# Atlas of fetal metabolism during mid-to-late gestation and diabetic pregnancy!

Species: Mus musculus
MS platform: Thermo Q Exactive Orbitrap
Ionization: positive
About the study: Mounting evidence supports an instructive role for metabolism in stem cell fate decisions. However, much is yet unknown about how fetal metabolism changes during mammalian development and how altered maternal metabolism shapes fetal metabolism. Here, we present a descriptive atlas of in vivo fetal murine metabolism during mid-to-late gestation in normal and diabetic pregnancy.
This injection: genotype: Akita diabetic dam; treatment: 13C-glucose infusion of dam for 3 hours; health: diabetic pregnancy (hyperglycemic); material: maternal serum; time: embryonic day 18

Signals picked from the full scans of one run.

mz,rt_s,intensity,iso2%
133.077,362,1.2e5,-
182.106,362,9.2e4,-
297.143,362,8.5e4,-
190.143,362,8.3e4,-
972.034,362,7.1e4,-
133.041,362,7.0e4,-
255.133,362,6.4e4,-
157.097,362,6.3e4,-
972.145,362,5.1e4,-
748.227,362,3.9e4,-
872.126,362,3.9e4,-
225.086,362,3.8e4,-
249.120,362,2.7e4,-
106.086,362,2.6e4,-
90.055,366,4.0e5,-
147.044,366,1.5e5,-
970.030,366,1.4e5,-
123.044,366,1.2e5,-
119.049,366,1.2e5,-
265.113,366,1.1e5,-
120.102,366,1.1e5,-
259.175,366,8.1e4,-
873.428,366,6.8e4,-
873.329,366,6.6e4,-
290.159,366,6.4e4,-
873.529,366,6.3e4,-
273.107,366,5.2e4,-
297.209,366,4.6e4,-
183.078,366,4.3e4,-
122.116,366,3.8e4,-
220.036,366,3.3e4,-
445.163,366,2.4e4,-
161.092,369,3.7e5,9
314.133,369,2.4e5,-
970.141,369,1.8e5,-
204.062,369,1.4e5,-
279.100,369,1.4e5,-
254.122,369,1.2e5,-
133.019,369,1.1e5,-
134.057,369,7.9e4,-
873.628,369,7.9e4,-
969.919,369,6.9e4,-
873.728,369,5.2e4,-
363.154,369,5.0e4,-
364.091,369,4.8e4,-
871.824,369,4.6e4,-
872.225,369,4.5e4,-
797.247,369,3.9e4,-
180.068,369,3.6e4,-
244.078,369,3.1e4,-
180.159,369,2.9e4,-
366.129,369,2.8e4,-
123.040,369,2.7e4,-
107.842,369,2.3e4,-
206.066,369,2.0e4,-
162.088,372,3.6e5,-
160.109,372,2.2e5,-
160.154,372,2.0e5,-
250.050,372,1.5e5,-
971.702,372,1.4e5,-
971.256,372,1.4e5,-
393.167,372,1.4e5,-
236.123,372,1.1e5,-
182.055,372,9.2e4,-
289.198,372,8.5e4,-
968.248,372,8.1e4,-
118.123,372,8.1e4,-
226.044,372,7.7e4,-
875.933,372,7.7e4,-
171.016,372,7.1e4,-
160.159,372,6.0e4,-
133.079,372,5.1e4,-
973.481,372,4.7e4,-
162.126,372,4.7e4,-
308.159,372,3.5e4,-
160.118,372,3.2e4,-
153.075,372,3.1e4,-
160.146,372,3.1e4,-
244.128,372,2.4e4,-
162.056,375,3.7e5,-
160.187,375,3.4e5,-
162.105,375,3.2e5,-
160.078,375,2.5e5,-
162.117,375,2.3e5,-
160.125,375,2.1e5,-
191.138,375,1.1e5,-
133.044,375,9.8e4,-
160.138,375,9.7e4,-
122.117,375,9.6e4,-
182.145,375,9.3e4,-
968.361,375,9.1e4,-
122.066,375,8.8e4,-
175.057,375,8.5e4,-
162.123,375,8.3e4,-
160.123,375,6.3e4,-
875.032,375,5.8e4,-
160.144,375,5.7e4,-
972.258,375,5.6e4,-
232.165,375,4.0e4,-
232.117,375,3.8e4,-
224.185,375,2.2e4,-
970.809,378,2.4e5,22
163.109,378,1.8e5,-
155.154,378,1.5e5,-
188.035,378,1.3e5,-
161.130,378,1.1e5,-
206.044,378,7.8e4,-
875.733,378,7.7e4,-
875.332,378,7.6e4,-
365.172,378,7.3e4,-
414.225,378,6.9e4,-
217.106,378,5.3e4,-
285.082,378,5.2e4,-
226.118,378,4.9e4,-
332.144,378,4.9e4,-
875.132,378,4.7e4,-
874.228,378,4.1e4,-
236.072,378,4.0e4,-
116.143,378,3.8e4,-
873.227,378,3.6e4,-
175.044,378,3.5e4,-
306.024,378,3.3e4,-
154.044,378,3.2e4,-
201.123,378,2.5e4,-
160.156,381,3.0e5,-
971.144,381,1.5e5,-
360.212,381,1.4e5,-
876.032,381,1.2e5,-
971.367,381,9.2e4,-
144.982,381,8.3e4,-
968.691,381,7.9e4,-
175.132,381,7.7e4,-
385.127,381,7.3e4,-
876.434,381,7.2e4,-
213.063,381,6.5e4,-
972.479,381,6.1e4,-
225.120,381,4.8e4,-
175.098,381,4.7e4,-
871.926,381,4.7e4,-
873.828,381,4.4e4,-
311.020,381,4.3e4,-
873.928,381,4.3e4,-
871.724,381,3.6e4,-
260.123,381,3.5e4,-
344.133,381,3.4e4,-
349.207,381,3.3e4,-
215.138,381,2.6e4,-
162.059,384,2.2e5,-
144.101,384,2.1e5,-
247.128,384,1.7e5,-
876.334,384,9.2e4,-
220.081,384,7.1e4,-
260.073,384,6.9e4,-
386.194,384,6.7e4,-
875.532,384,6.6e4,-
176.104,384,5.4e4,-
230.102,384,5.1e4,-
146.980,384,4.5e4,-
190.118,384,4.4e4,-
261.120,384,3.2e4,-
133.097,384,3.2e4,-
423.181,384,2.4e4,-
276.143,388,1.1e5,-
147.022,388,9.8e4,-
875.632,388,7.1e4,-
175.081,388,6.4e4,-
182.190,388,5.7e4,-
175.168,388,5.5e4,-
874.532,388,5.2e4,-
971.922,388,4.8e4,-
875.832,388,4.7e4,-
215.153,388,4.5e4,-
150.076,388,4.1e4,-
112.076,388,3.8e4,-
380.237,388,3.3e4,-
972.590,388,3.3e4,-
148.060,391,1.5e5,-
290.207,391,1.5e5,-
274.110,391,8.4e4,-
212.131,391,7.7e4,-
192.123,391,3.9e4,-
250.074,391,3.3e4,-
140.034,394,2.3e5,-
199.036,394,2.1e5,-
158.117,394,6.9e4,-
402.104,394,5.4e4,-
342.201,394,5.2e4,-
227.186,394,5.1e4,-
221.018,394,5.1e4,-
247.057,394,4.1e4,-
419.136,394,3.7e4,-
104.043,394,3.4e4,-
207.123,394,2.0e4,-
315.157,397,2.1e5,-
259.048,397,2.0e5,-
361.170,397,1.7e5,-
258.977,397,1.2e5,-
440.204,397,8.3e4,-
262.128,397,7.6e4,-
185.055,397,6.2e4,-
337.062,397,5.9e4,-
334.138,397,5.7e4,-
275.122,397,4.3e4,-
216.062,397,3.2e4,-
277.088,397,2.3e4,-
188.139,400,3.1e5,-
163.053,400,3.1e5,-
413.096,400,2.4e5,-
286.139,400,2.0e5,-
186.062,400,1.7e5,-
191.017,400,1.1e5,-
351.157,400,9.6e4,-
226.091,400,8.5e4,-
435.078,400,7.5e4,-
389.115,400,7.0e4,-
174.033,400,5.0e4,-
232.043,400,4.8e4,-
220.117,400,3.5e4,-
275.134,400,3.2e4,-
244.117,400,3.1e4,-
205.068,404,3.1e5,-
176.128,404,2.8e5,-
363.064,404,2.7e5,-
102.128,404,2.0e5,-
212.014,404,1.6e5,-
168.076,404,1.3e5,-
248.112,404,1.2e5,-
238.091,404,6.3e4,-
246.144,404,6.2e4,-
211.088,404,6.1e4,-
240.142,404,5.8e4,-
260.140,404,4.7e4,-
207.097,404,3.2e4,-
191.110,404,3.1e4,-
122.027,406,3.1e5,-
189.106,406,3.0e5,-
212.063,406,1.7e5,-
210.060,406,1.6e5,-
165.075,406,1.5e5,-
198.024,406,1.4e5,-
256.102,406,1.3e5,-
76.040,406,1.1e5,-
192.050,406,1.1e5,-
186.096,406,8.9e4,-
206.132,406,8.4e4,-
193.094,406,8.0e4,-
190.131,406,7.6e4,-
202.646,406,5.6e4,-
313.174,406,5.3e4,-
383.202,406,5.1e4,-
190.049,406,4.5e4,-
384.148,406,4.3e4,-
669.176,406,3.9e4,-
160.060,406,3.4e4,-
176.077,409,2.7e5,-
212.127,409,2.5e5,-
287.134,409,2.3e5,-
228.107,409,2.3e5,-
261.137,409,2.2e5,-
116.045,409,1.8e5,-
166.070,409,1.6e5,-
146.060,409,1.5e5,-
127.039,409,1.4e5,-
350.100,409,1.3e5,-
202.068,409,1.2e5,-
219.097,409,1.1e5,-
181.070,409,1.1e5,-
169.080,409,1.1e5,-
210.097,409,1.1e5,-
256.165,409,1.0e5,-
301.073,409,9.2e4,-
203.014,409,8.4e4,-
220.063,409,8.1e4,-
282.940,409,6.7e4,-
254.068,409,4.4e4,-
383.216,409,4.0e4,-
173.080,409,3.9e4,-
310.112,412,4.0e5,-
223.092,412,3.8e5,-
234.096,412,3.8e5,20
274.089,412,3.6e5,22
162.076,412,3.5e5,-
235.092,412,2.9e5,-
310.119,412,2.4e5,-
183.096,412,2.3e5,-
212.111,412,2.3e5,-
707.073,412,2.2e5,-
198.171,412,2.2e5,-
198.065,412,2.0e5,-
338.048,412,1.9e5,-
212.086,412,1.9e5,-
308.090,412,1.8e5,-
212.010,412,1.7e5,-
339.076,412,1.6e5,-
198.087,412,1.5e5,-
278.109,412,1.5e5,-
307.025,412,1.4e5,-
340.046,412,1.4e5,-
229.112,412,1.3e5,-
85.029,412,1.3e5,-
277.099,412,1.3e5,-
311.123,412,1.3e5,-
302.143,412,1.3e5,-
280.109,412,1.3e5,-
721.052,412,1.2e5,-
198.042,412,1.2e5,-
320.073,412,1.2e5,-
292.101,412,1.1e5,-
336.052,412,1.1e5,-
224.093,412,1.1e5,-
216.086,412,1.1e5,-
307.109,412,1.1e5,-
197.007,412,1.1e5,-
240.117,412,1.1e5,-
404.100,412,1.1e5,-
446.052,412,1.0e5,-
79.229,412,1.0e5,-
258.117,412,1.0e5,-
144.065,412,9.6e4,-
146.052,412,9.2e4,-
444.055,412,8.7e4,-
177.043,412,8.6e4,-
172.096,412,8.3e4,-
293.097,412,8.1e4,-
79.007,412,8.0e4,-
237.106,412,8.0e4,-
179.040,412,7.4e4,-
499.055,412,7.0e4,-
79.451,412,6.9e4,-
188.091,412,6.8e4,-
184.100,412,5.9e4,-
233.062,412,5.7e4,-
122.023,412,5.4e4,-
285.046,412,5.3e4,-
230.114,412,5.0e4,-
168.096,412,4.8e4,-
185.103,412,4.8e4,-
212.071,412,4.4e4,-
315.079,412,3.8e4,-
179.054,415,3.4e5,-
332.094,415,3.1e5,-
176.091,415,2.1e5,-
306.147,415,1.9e5,-
303.138,415,1.9e5,-
161.091,415,1.9e5,-
239.123,415,1.8e5,-
208.063,415,1.6e5,-
308.113,415,1.6e5,-
429.170,415,1.5e5,-
213.094,415,1.5e5,-
367.133,415,1.3e5,-
342.149,415,9.2e4,-
135.066,415,8.1e4,-
174.076,415,7.9e4,-
392.119,415,7.9e4,-
360.148,415,7.6e4,-
847.974,415,7.2e4,-
151.069,415,7.1e4,-
316.204,415,6.8e4,-
306.201,415,6.2e4,-
245.112,415,5.2e4,-
252.143,415,5.2e4,-
294.117,418,3.6e5,17
120.048,418,2.9e5,-
212.177,418,2.5e5,-
156.068,418,2.3e5,-
120.074,418,2.0e5,-
120.085,418,1.7e5,-
178.070,418,1.3e5,-
231.097,418,1.3e5,-
358.196,418,1.1e5,-
300.137,418,1.1e5,-
263.073,418,1.1e5,-
218.149,418,1.0e5,-
124.087,418,9.3e4,-
212.108,418,4.6e4,-
159.076,418,4.4e4,-
305.082,418,4.4e4,-
166.107,421,3.6e5,-
405.067,421,3.4e5,-
174.087,421,2.9e5,-
120.052,421,2.9e5,-
502.143,421,2.6e5,-
191.138,421,2.3e5,-
324.148,421,2.1e5,-
120.056,421,1.3e5,-
156.064,421,1.3e5,-
247.139,421,9.2e4,-
321.138,421,6.3e4,-
203.102,421,5.8e4,-
235.080,421,4.8e4,-
427.049,421,4.2e4,-
132.048,424,2.5e5,-
488.176,424,2.1e5,-
494.196,424,1.6e5,-
219.133,424,1.2e5,-
178.058,424,1.1e5,-
82.052,424,1.0e5,-
367.163,424,9.6e4,-
222.057,424,8.5e4,-
